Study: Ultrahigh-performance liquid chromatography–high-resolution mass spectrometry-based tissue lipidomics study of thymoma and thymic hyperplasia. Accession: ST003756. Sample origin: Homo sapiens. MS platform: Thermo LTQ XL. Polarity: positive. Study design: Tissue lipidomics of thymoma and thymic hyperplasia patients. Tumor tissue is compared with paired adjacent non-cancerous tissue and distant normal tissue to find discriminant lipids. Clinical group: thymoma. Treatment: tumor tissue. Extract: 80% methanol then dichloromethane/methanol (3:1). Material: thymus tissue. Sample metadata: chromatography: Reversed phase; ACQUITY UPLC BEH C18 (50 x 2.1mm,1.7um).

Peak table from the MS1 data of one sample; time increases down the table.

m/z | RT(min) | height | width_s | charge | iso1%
966.089 | 10.35 | 1.1e4 | 18 | - | -
861.616 | 10.35 | 1.1e4 | 14 | - | -
615.495 | 10.36 | 5.9e4 | 23 | 1 | 36
638.572 | 10.36 | 3.1e4 | 9 | 1 | 45
890.662 | 10.38 | 2.8e4 | 41 | - | -
775.543 | 10.38 | 1.4e4 | 23 | - | -
412.378 | 10.38 | 1.2e4 | 54 | - | -
792.549 | 10.39 | 1.8e4 | 32 | - | -
811.632 | 10.39 | 1.2e4 | 16 | - | -
827.661 | 10.41 | 1.1e4 | 14 | - | -
774.540 | 10.42 | 2.7e4 | 32 | - | -
804.589 | 10.42 | 2.5e4 | 20 | - | -
601.514 | 10.42 | 1.0e4 | 12 | - | -
338.332 | 10.44 | 1.7e4 | 12 | - | -
906.607 | 10.44 | 1.4e4 | 43 | - | -
629.520 | 10.44 | 1.4e4 | 31 | - | -
966.060 | 10.44 | 1.1e4 | 5 | - | -
752.530 | 10.45 | 7.4e4 | 8 | 1 | 45
838.601 | 10.45 | 3.5e4 | 10 | 1 | 31
838.675 | 10.45 | 2.6e4 | 29 | - | -
752.513 | 10.45 | 2.3e4 | 14 | - | -
760.555 | 10.45 | 2.3e4 | 15 | 1 | 35
760.622 | 10.45 | 2.2e4 | 10 | - | -
770.538 | 10.45 | 1.9e4 | 5 | 1 | 50
752.626 | 10.45 | 1.8e4 | 13 | - | -
384.336 | 10.45 | 1.7e4 | 23 | - | -
779.597 | 10.45 | 1.6e4 | 27 | - | -
839.600 | 10.45 | 1.5e4 | 13 | - | -
753.599 | 10.47 | 2.5e4 | 31 | - | -
384.361 | 10.47 | 1.5e4 | 31 | - | -
429.360 | 10.47 | 1.3e4 | 5 | - | -
752.674 | 10.47 | 1.2e4 | 7 | - | -
735.609 | 10.48 | 3.6e4 | 23 | - | -
228.196 | 10.48 | 2.3e4 | 24 | - | -
200.125 | 10.48 | 2.2e4 | 11 | - | -
891.665 | 10.48 | 1.7e4 | 31 | 1 | 41
407.332 | 10.48 | 1.3e4 | 23 | - | -
657.485 | 10.50 | 8.9e4 | 15 | 1 | 37
641.511 | 10.50 | 5.4e4 | 15 | 1 | 47
198.256 | 10.50 | 2.7e4 | 5 | - | -
838.570 | 10.50 | 1.8e4 | 8 | - | -
758.605 | 10.50 | 1.3e4 | 32 | - | -
752.583 | 10.52 | 9.4e4 | 6 | - | -
664.587 | 10.52 | 5.7e4 | 14 | 1 | 37
752.535 | 10.52 | 5.4e4 | 12 | - | -
760.566 | 10.52 | 2.7e4 | 13 | 1 | 30
746.631 | 10.52 | 2.0e4 | 6 | - | -
384.357 | 10.52 | 1.8e4 | 19 | - | -
786.573 | 10.52 | 1.6e4 | 24 | - | -
734.605 | 10.53 | 8.7e4 | 19 | - | -
874.667 | 10.53 | 4.1e4 | 24 | 1 | 58
712.588 | 10.53 | 3.0e4 | 30 | - | -
382.331 | 10.53 | 2.0e4 | 32 | - | -
734.547 | 10.53 | 1.3e4 | 8 | - | -
111.091 | 10.53 | 1.3e4 | 24 | - | -
406.329 | 10.55 | 6.0e4 | 24 | - | -
422.303 | 10.55 | 2.3e4 | 30 | - | -
805.592 | 10.55 | 1.4e4 | 25 | - | -
811.633 | 10.55 | 1.2e4 | 15 | - | -
760.614 | 10.56 | 4.3e4 | 26 | - | -
752.600 | 10.56 | 3.1e4 | 12 | - | -
824.660 | 10.56 | 1.2e4 | 5 | - | -
752.615 | 10.58 | 1.5e4 | 12 | - | -
704.561 | 10.59 | 3.1e4 | 26 | - | -
200.127 | 10.59 | 2.0e4 | 9 | - | -
339.345 | 10.59 | 1.6e4 | 17 | - | -
720.609 | 10.59 | 1.1e4 | 7 | - | -
756.584 | 10.62 | 1.5e4 | 13 | - | -
761.623 | 10.62 | 1.5e4 | 22 | - | -
767.686 | 10.62 | 1.1e4 | 17 | - | -
198.258 | 10.64 | 3.2e4 | 11 | - | -
810.631 | 10.64 | 2.1e4 | 24 | - | -
786.632 | 10.64 | 1.3e4 | 14 | - | -
103.123 | 10.64 | 1.1e4 | 21 | - | -
429.356 | 10.64 | 1.1e4 | 4 | - | -
768.573 | 10.65 | 1.8e4 | 16 | - | -
746.629 | 10.65 | 1.1e4 | 7 | - | -
780.591 | 10.67 | 4.8e4 | 15 | - | -
762.569 | 10.70 | 6.9e4 | 15 | 1 | 52
762.555 | 10.70 | 2.5e4 | 12 | - | -
429.367 | 10.70 | 1.7e4 | 13 | - | -
122.125 | 10.70 | 1.0e4 | 19 | - | -
762.668 | 10.71 | 3.4e4 | 9 | - | -
762.544 | 10.71 | 2.6e4 | 23 | 1 | 60
781.595 | 10.71 | 2.4e4 | 28 | - | -
794.584 | 10.71 | 2.1e4 | 6 | - | -
762.499 | 10.71 | 1.6e4 | 11 | - | -
762.699 | 10.71 | 1.5e4 | 10 | - | -
762.713 | 10.71 | 1.2e4 | 12 | - | -
789.553 | 10.73 | 2.4e4 | 10 | - | -
200.127 | 10.73 | 1.7e4 | 5 | - | -
763.581 | 10.74 | 3.9e4 | 13 | - | -
796.637 | 10.74 | 2.5e4 | 8 | - | -
190.653 | 10.74 | 1.8e4 | 30 | - | -
800.554 | 10.74 | 1.5e4 | 15 | - | -
788.488 | 10.74 | 1.5e4 | 9 | - | -
800.493 | 10.74 | 1.2e4 | 4 | - | -
629.518 | 10.74 | 1.2e4 | 31 | - | -
384.337 | 10.76 | 1.4e4 | 21 | - | -
966.066 | 10.76 | 1.1e4 | 13 | - | -
